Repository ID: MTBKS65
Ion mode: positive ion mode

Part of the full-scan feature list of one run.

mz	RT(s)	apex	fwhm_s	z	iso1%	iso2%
377.041	742	5.3e4	57	-	-	-
173.128	750	3.2e5	13	1	8	-
384.218	750	1.7e5	8	-	-	-
174.132	750	4.2e4	7	-	-	-
384.222	752	8.7e5	8	1	9	-
384.213	752	1.4e5	8	1	12	-
173.126	752	7.8e4	8	-	-	-
173.127	752	7.1e4	13	-	-	-
1232.789	752	4.8e4	13	1	54	-
173.129	752	4.6e4	13	-	-	-
270.154	765	3.0e5	15	1	17	-
270.150	765	6.0e4	13	-	-	-
270.150	766	1.1e5	9	-	-	-
379.038	766	4.6e4	48	-	-	-
270.154	768	5.9e5	8	1	9	-
505.249	768	4.4e5	9	1	25	-
253.128	768	2.4e5	9	1	10	-
253.126	768	6.7e4	9	-	-	-
342.140	776	7.2e4	6	-	-	-
798.287	780	2.1e5	10	1	33	-
781.260	780	1.4e5	10	1	32	-
235.180	782	1.6e5	170	-	-	-
235.180	796	1.7e5	17	1	22	-
235.180	821	1.6e5	19	-	-	-
325.142	821	7.3e4	13	-	-	-
325.139	823	8.8e5	10	1	13	-
325.136	823	1.6e5	10	1	14	-
360.132	823	4.2e4	10	-	-	-
469.353	824	4.8e4	121	-	-	-
235.180	829	1.7e5	11	-	-	-
235.180	852	1.8e5	22	-	-	-
235.180	862	1.8e5	10	-	-	-
266.232	866	4.7e4	100	-	-	-
506.186	869	1.5e5	11	1	18	-
311.142	876	8.3e4	10	-	-	-
166.086	878	3.8e5	10	1	9	-
630.141	878	1.1e5	11	1	23	-
207.111	878	8.8e4	11	-	-	-
166.085	878	7.7e4	10	-	-	-
207.113	880	6.3e5	10	1	13	-
207.109	880	1.1e5	11	-	-	-
207.114	880	8.5e4	9	-	-	-
166.084	880	7.7e4	10	-	-	-
795.220	880	6.5e4	8	-	-	-
308.132	880	6.1e4	13	-	-	-
1266.772	880	4.3e4	13	1	68	-
235.181	883	1.7e5	11	-	-	-
473.212	883	1.6e5	9	1	20	-
166.087	883	9.2e4	16	-	-	-
308.134	884	2.0e5	5	-	-	-
660.113	886	8.1e4	11	-	-	-
659.712	886	6.4e4	7	-	-	-
471.103	888	1.0e5	8	-	-	-
385.106	889	1.1e5	11	1	19	-
482.089	892	1.9e5	11	-	-	-
429.132	894	6.1e4	10	-	-	-
236.184	896	4.1e4	12	-	-	-
536.197	902	7.3e4	11	-	-	-
220.118	906	9.4e4	10	-	-	-
266.232	910	4.5e4	49	-	-	-
354.078	913	3.0e5	9	1	12	13
354.075	913	5.3e4	11	-	-	-
354.070	913	4.9e4	9	-	-	-
810.397	913	4.2e4	216	-	-	-
236.184	915	5.0e4	38	-	-	-
506.186	919	5.6e4	10	-	-	-
469.353	921	4.2e4	71	-	-	-
503.186	923	4.0e4	13	-	-	-
235.180	925	2.2e5	66	-	-	-
540.946	932	4.3e4	34	-	-	-
485.119	944	4.2e4	11	-	-	-
256.175	956	6.7e4	8	-	-	-
235.180	969	2.2e5	40	-	-	-
236.184	979	5.0e4	70	-	-	-
266.233	985	4.6e4	16	-	-	-
540.612	987	4.3e4	147	-	-	-
448.193	987	4.1e4	9	-	-	-
235.180	995	2.4e5	41	-	-	-
355.099	995	6.1e4	14	1	25	-
355.094	995	5.0e4	11	1	20	-
355.102	997	3.7e5	11	1	16	-
379.038	999	5.0e4	121	-	-	-
377.041	1020	6.6e4	55	-	-	-
1123.676	1020	5.9e4	29	1	70	23
205.097	1025	4.6e5	7	1	10	-
246.123	1025	1.9e5	8	-	-	-
205.096	1025	1.2e5	8	1	9	-
205.094	1025	9.6e4	7	1	11	-
246.122	1025	4.8e4	8	-	-	-
653.157	1027	1.6e5	10	1	28	-
670.184	1027	8.0e4	8	-	-	-
449.068	1033	9.8e4	9	1	14	-
466.101	1033	5.9e4	14	-	-	-
544.014	1033	4.7e4	16	-	-	-
369.115	1033	4.1e4	12	-	-	-
466.094	1035	6.2e5	14	1	17	10
369.111	1035	5.0e5	12	1	17	-
483.121	1035	1.8e5	19	1	19	-
817.172	1035	1.5e5	12	1	37	-
369.108	1035	1.1e5	12	1	12	-
931.182	1035	8.7e4	12	1	29	-
369.102	1035	8.3e4	12	1	16	-
914.156	1035	7.8e4	12	1	33	-
834.199	1035	5.0e4	12	1	35	-
1057.341	1035	4.1e4	14	1	67	-
380.032	1042	1.1e5	277	1	20	16
235.180	1049	2.5e5	30	-	-	-
420.149	1051	4.1e4	8	-	-	-
566.207	1053	1.5e5	10	1	23	-
379.038	1056	5.8e4	91	-	-	-
351.165	1056	5.8e4	10	-	-	-
702.296	1059	2.8e5	8	1	28	-
685.269	1059	7.9e4	7	-	-	-
399.164	1063	9.2e4	9	-	-	-
434.201	1063	9.1e4	6	1	18	-
469.353	1074	4.0e4	37	-	-	-
235.180	1082	2.7e5	29	-	-	-
469.353	1083	4.6e4	45	1	42	-
407.105	1088	4.5e4	10	-	-	-
236.184	1088	4.3e4	7	-	-	-
540.946	1088	4.2e4	82	-	-	-
404.155	1092	8.6e4	9	-	-	-
386.050	1094	2.9e5	9	1	14	12
386.046	1094	6.2e4	9	-	-	-
236.184	1094	5.9e4	104	-	-	-
386.041	1094	4.3e4	9	-	-	-
236.184	1099	5.0e4	9	-	-	-
339.107	1102	1.2e5	11	1	25	-
355.102	1102	8.7e4	14	1	16	-
318.155	1106	1.4e6	9	1	1	2
319.159	1106	2.8e5	9	1	8	-
235.180	1106	2.7e5	40	1	3	-
318.153	1106	2.4e5	9	1	23	9
318.149	1106	2.2e5	9	1	28	-
379.038	1108	5.8e4	6	-	-	-
700.280	1117	3.8e5	8	1	31	-
700.249	1117	4.8e4	8	-	-	-
380.032	1121	1.2e5	78	-	-	-
236.184	1121	6.8e4	56	-	-	-
496.105	1123	6.4e5	10	1	20	12
399.118	1123	8.0e4	14	-	-	-
399.111	1123	6.6e4	10	1	19	-
399.122	1125	5.6e5	10	1	18	-
513.131	1125	1.1e5	10	-	-	-
479.078	1125	1.0e5	10	1	18	-
877.194	1125	9.8e4	10	-	-	-
496.098	1125	8.1e4	12	-	-	-
974.176	1125	8.0e4	10	-	-	-
496.089	1125	7.3e4	10	1	19	-
1087.351	1125	4.5e4	10	1	58	-
235.180	1132	2.5e5	11	-	-	-
470.104	1132	1.4e5	6	-	-	-
457.127	1136	1.0e5	8	-	-	-
387.128	1136	4.8e4	7	-	-	-
613.126	1138	1.1e5	7	1	20	-
332.171	1144	1.7e5	8	-	-	-
235.180	1145	2.7e5	17	-	-	-
633.202	1145	5.3e4	6	-	-	-
663.212	1152	7.8e4	8	-	-	-
904.307	1152	5.7e4	8	-	-	-
236.184	1152	4.6e4	16	-	-	-
432.280	1154	6.0e4	8	-	-	-
570.217	1156	5.5e4	12	1	35	-
556.105	1162	5.0e5	8	1	19	-
404.155	1162	2.1e5	12	1	21	-
790.276	1162	5.9e4	8	-	-	-
374.143	1162	4.9e4	6	-	-	-
374.144	1166	6.1e4	6	-	-	-
387.201	1168	1.5e5	8	-	-	-
236.184	1170	6.4e4	35	-	-	-
469.353	1172	4.3e4	44	-	-	-
378.039	1172	4.0e4	8	-	-	-
369.111	1176	8.7e4	10	-	-	-
469.353	1180	4.4e4	16	-	-	-
322.092	1188	6.7e4	12	-	-	-
556.104	1194	4.2e4	9	-	-	-
487.190	1196	4.2e4	8	-	-	-
487.192	1200	9.1e4	6	-	-	-
378.039	1202	4.0e4	27	-	-	-
236.184	1207	6.1e4	28	-	-	-
235.176	1219	5.3e4	81	-	-	-
235.180	1227	3.0e5	85	1	24	-
772.265	1227	5.3e4	10	1	39	-
251.085	1229	1.4e5	8	-	-	-
469.353	1229	4.5e4	41	-	-	-
378.039	1237	4.1e4	30	-	-	-
379.038	1241	6.8e4	172	-	-	-
377.042	1241	5.7e4	16	-	-	-
236.184	1241	4.9e4	14	-	-	-
235.180	1247	3.0e5	26	-	-	-
418.022	1247	1.8e5	8	-	-	-
437.148	1261	7.2e5	8	1	20	5
437.145	1261	1.2e5	12	-	-	-
437.136	1261	9.7e4	8	-	-	-
236.184	1266	5.8e4	16	-	-	-
869.270	1268	6.5e4	8	-	-	-
236.184	1272	6.7e4	24	-	-	-
469.353	1275	4.5e4	50	-	-	-
378.039	1277	4.1e4	16	-	-	-
235.180	1279	2.9e5	18	-	-	-
